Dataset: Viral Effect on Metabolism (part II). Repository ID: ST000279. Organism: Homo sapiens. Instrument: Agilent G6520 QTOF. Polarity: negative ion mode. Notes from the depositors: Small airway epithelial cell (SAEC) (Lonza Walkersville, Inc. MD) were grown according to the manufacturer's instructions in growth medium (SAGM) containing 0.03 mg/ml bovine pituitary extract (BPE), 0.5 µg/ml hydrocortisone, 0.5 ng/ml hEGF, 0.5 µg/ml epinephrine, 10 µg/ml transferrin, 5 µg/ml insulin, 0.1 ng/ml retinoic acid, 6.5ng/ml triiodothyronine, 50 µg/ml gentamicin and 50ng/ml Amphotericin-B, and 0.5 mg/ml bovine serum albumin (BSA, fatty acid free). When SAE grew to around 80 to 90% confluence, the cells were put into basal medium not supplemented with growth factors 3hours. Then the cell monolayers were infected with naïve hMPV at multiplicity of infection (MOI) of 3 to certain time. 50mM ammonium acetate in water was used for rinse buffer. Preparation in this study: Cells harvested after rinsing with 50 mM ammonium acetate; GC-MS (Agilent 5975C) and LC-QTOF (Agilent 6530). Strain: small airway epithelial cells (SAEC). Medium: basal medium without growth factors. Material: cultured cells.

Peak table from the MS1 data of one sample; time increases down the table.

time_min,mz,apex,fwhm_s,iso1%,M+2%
18.64,424.975,1.1e3,12,-,-
18.65,304.170,1.5e3,46,-,-
18.65,235.181,1.2e3,134,-,-
18.67,477.333,1.5e3,6,-,-
18.67,565.321,1.1e3,39,-,-
18.69,158.924,1.1e3,10,-,-
18.70,291.214,1.5e3,174,-,-
18.70,418.254,1.4e3,28,-,-
18.70,469.984,1.4e3,12,-,-
18.72,440.039,2.1e3,12,-,-
18.72,449.001,1.9e3,16,-,-
18.72,462.290,1.1e3,20,-,-
18.75,503.999,1.6e3,11,30,-
18.75,176.930,1.5e3,43,-,-
18.77,346.055,2.1e3,9,-,-
18.77,463.020,1.5e3,13,-,-
18.77,485.961,1.3e3,13,-,-
18.79,463.284,1.9e3,13,-,-
18.82,276.222,2.8e3,372,-,-
18.82,419.268,1.4e3,11,-,-
18.85,198.955,1.3e3,20,-,-
18.87,249.025,2.7e3,21,-,-
18.87,445.285,1.2e3,49,-,-
18.90,291.100,1.1e3,30,-,-
18.92,391.254,1.6e3,10,-,-
18.92,375.180,1.3e3,41,-,-
18.92,451.307,1.1e3,35,-,-
18.94,359.201,1.7e3,331,-,-
18.95,132.998,1.7e3,145,-,-
18.95,271.078,1.4e3,9,-,-
18.97,186.983,1.4e3,9,-,-
19.00,205.053,1.6e3,159,-,-
19.00,347.212,1.5e3,53,-,-
19.00,474.274,1.3e3,8,-,-
19.00,511.286,1.2e3,9,-,-
19.00,436.282,1.1e3,61,-,-
19.02,364.238,2.3e3,330,-,-
19.04,608.383,1.6e3,163,-,-
19.04,278.154,1.2e3,180,-,-
19.04,495.278,1.1e3,80,-,-
19.05,463.290,2.0e3,10,-,-
19.07,271.028,2.0e3,38,-,-
19.09,450.315,2.4e3,60,-,-
19.09,406.247,1.1e3,94,-,-
19.10,186.984,1.4e3,9,-,-
19.10,490.304,1.3e3,27,-,-
19.10,404.232,1.2e3,120,-,-
19.10,197.033,1.1e3,15,-,-
19.12,249.026,2.7e3,9,-,-
19.12,253.070,2.2e3,61,-,-
19.12,477.331,1.5e3,86,-,-
19.15,255.024,1.6e3,165,-,-
19.15,123.037,1.1e3,9,-,-
19.15,287.222,1.1e3,38,-,-
19.19,318.261,3.0e3,348,18,-
19.19,210.915,2.1e3,106,-,-
19.19,180.998,1.1e3,16,-,-
19.20,419.273,1.6e3,18,-,-
19.22,489.286,1.8e3,6,-,-
19.24,369.001,1.9e3,10,-,-
19.24,216.052,1.6e3,10,-,-
19.24,330.993,1.1e3,22,-,-
19.25,358.016,3.1e3,10,26,-
19.25,423.273,1.7e3,6,-,-
19.25,624.405,1.5e3,155,-,-
19.25,380.001,1.3e3,8,-,-
19.25,364.024,1.2e3,8,-,-
19.25,257.925,1.2e3,51,-,-
19.25,173.078,1.1e3,124,-,-
19.27,364.026,1.3e3,9,-,-
19.29,368.997,1.6e3,14,-,-
19.30,233.924,1.4e3,48,-,-
19.32,249.024,3.0e3,43,-,-
19.32,409.279,1.8e3,157,-,-
19.32,415.278,1.3e3,77,-,-
19.35,419.275,1.4e3,8,-,-
19.35,232.178,1.3e3,189,-,-
19.35,474.277,1.2e3,29,-,-
19.37,360.969,1.8e3,10,-,-
19.39,312.987,1.4e3,119,-,-
19.42,345.015,1.1e3,35,-,-
19.44,186.980,2.1e3,33,-,-
19.45,489.281,1.9e3,41,-,-
19.45,325.020,1.7e3,149,-,-
19.45,375.180,1.3e3,82,-,-
19.45,287.220,1.2e3,43,-,-
19.47,423.278,1.9e3,11,-,-
19.47,254.023,1.2e3,50,-,-
19.47,1062.019,1.1e3,367,-,-
19.47,389.268,1.1e3,41,-,-
19.50,205.053,1.3e3,75,-,-
19.50,234.924,1.3e3,29,-,-
19.50,347.211,1.3e3,60,-,-
19.55,463.997,2.9e3,11,18,-
19.55,808.117,2.8e3,11,40,16
19.55,450.315,2.5e3,194,-,-
19.55,403.555,2.3e3,11,44,-
19.55,310.900,1.5e3,29,-,-
19.55,608.382,1.4e3,182,-,-
19.57,196.994,2.0e3,152,-,-
19.62,583.344,1.5e3,41,-,-
19.62,195.034,1.2e3,84,-,-
19.64,241.216,1.4e3,23,-,-
19.65,310.904,1.2e3,8,-,-
19.67,338.996,2.2e3,6,-,-
19.67,365.231,2.0e3,40,-,-
19.69,338.988,1.7e3,14,-,-
19.69,198.955,1.3e3,43,-,-
19.69,257.926,1.2e3,15,-,-
19.70,291.103,1.2e3,19,-,-
19.72,214.911,1.2e3,11,-,-
19.74,396.863,1.2e3,29,-,-
19.75,271.028,2.2e3,40,-,-
19.77,271.078,1.2e3,10,-,-
19.80,209.069,2.3e3,266,-,-
19.80,301.235,1.3e3,62,-,-
19.80,499.272,1.3e3,28,-,-
19.85,263.038,1.4e3,72,-,-
19.85,474.283,1.4e3,24,-,-
19.89,176.981,1.4e3,95,-,-
19.89,592.331,1.2e3,29,-,-
19.90,565.320,1.2e3,64,-,-
19.90,215.037,1.2e3,30,-,-
19.92,487.282,1.4e3,66,-,-
19.95,445.287,1.3e3,48,-,-
19.95,490.299,1.2e3,72,-,-
19.95,356.993,1.2e3,36,-,-
19.97,253.069,2.2e3,37,-,-
19.99,448.270,1.7e3,44,-,-
20.00,347.208,1.4e3,10,-,-
20.02,419.270,1.3e3,39,-,-
20.04,432.265,1.8e3,53,-,-
20.04,297.202,1.8e3,66,-,-
20.05,249.025,2.6e3,55,-,-
20.05,423.276,2.0e3,159,-,-
20.05,188.940,1.5e3,65,-,-
20.09,310.899,1.5e3,5,-,-
20.09,220.066,1.4e3,62,-,-
20.10,481.976,1.8e3,11,-,-
20.12,215.036,1.2e3,42,-,-
20.14,609.353,1.8e3,146,-,-
20.15,338.988,2.0e3,11,-,-
20.15,186.977,2.0e3,38,-,-
20.17,116.997,1.2e3,6,-,-
20.19,304.170,1.4e3,146,-,-
20.22,301.235,1.3e3,135,-,-
20.25,365.232,1.9e3,44,-,-
20.27,275.106,1.5e3,125,-,-
20.29,253.217,1.1e3,324,-,-
20.32,482.960,3.0e3,11,17,-
20.34,271.029,2.3e3,58,-,-
20.34,396.861,1.3e3,47,-,-
20.35,474.277,1.3e3,30,-,-
20.35,419.271,1.2e3,33,-,-
20.37,463.965,1.2e3,8,-,-
20.40,351.096,1.1e3,37,-,-
20.44,499.281,1.1e3,10,-,-
20.45,489.277,2.0e3,56,-,-
20.47,330.996,1.3e3,96,-,-
20.50,426.021,2.7e3,13,-,-
20.50,214.915,1.2e3,47,-,-
20.52,543.942,2.3e3,13,-,-
20.54,516.020,2.0e3,13,-,-
20.54,391.250,1.5e3,17,-,-
20.55,365.234,1.9e3,8,-,-
20.55,418.249,1.2e3,24,-,-
20.57,489.284,1.6e3,7,-,-
20.57,477.330,1.3e3,21,-,-
20.59,156.949,2.7e3,9,-,-
20.59,271.081,1.5e3,176,-,-
20.59,232.177,1.3e3,6,-,-
20.59,352.856,1.2e3,29,-,-
20.62,565.325,1.2e3,45,-,-
20.62,417.270,1.1e3,58,-,-
20.65,432.265,1.7e3,227,-,-
20.69,448.271,1.5e3,57,-,-
20.69,474.279,1.1e3,15,-,-
20.69,291.213,1.1e3,17,-,-
20.70,196.997,2.0e3,13,-,-
20.70,270.880,1.4e3,36,-,-
20.72,583.340,1.4e3,14,-,-
20.72,198.956,1.2e3,24,-,-
20.72,499.268,1.1e3,7,-,-
20.74,271.027,2.0e3,11,-,-
20.74,463.290,2.0e3,53,-,-
20.74,209.071,1.9e3,10,-,-
20.74,291.215,1.3e3,106,-,-
20.75,583.344,1.4e3,55,-,-
20.75,477.325,1.2e3,10,-,-
20.75,431.273,1.1e3,9,-,-
20.79,365.229,1.6e3,12,-,-
20.79,287.220,1.1e3,75,-,-
20.80,263.038,1.3e3,18,-,-
20.87,375.177,1.2e3,100,-,-
20.90,345.012,1.2e3,79,-,-
20.92,474.286,1.3e3,12,-,-
20.92,254.904,1.2e3,26,-,-
20.97,325.021,1.9e3,250,-,-
20.97,477.331,1.2e3,9,-,-
20.99,418.249,1.1e3,26,-,-
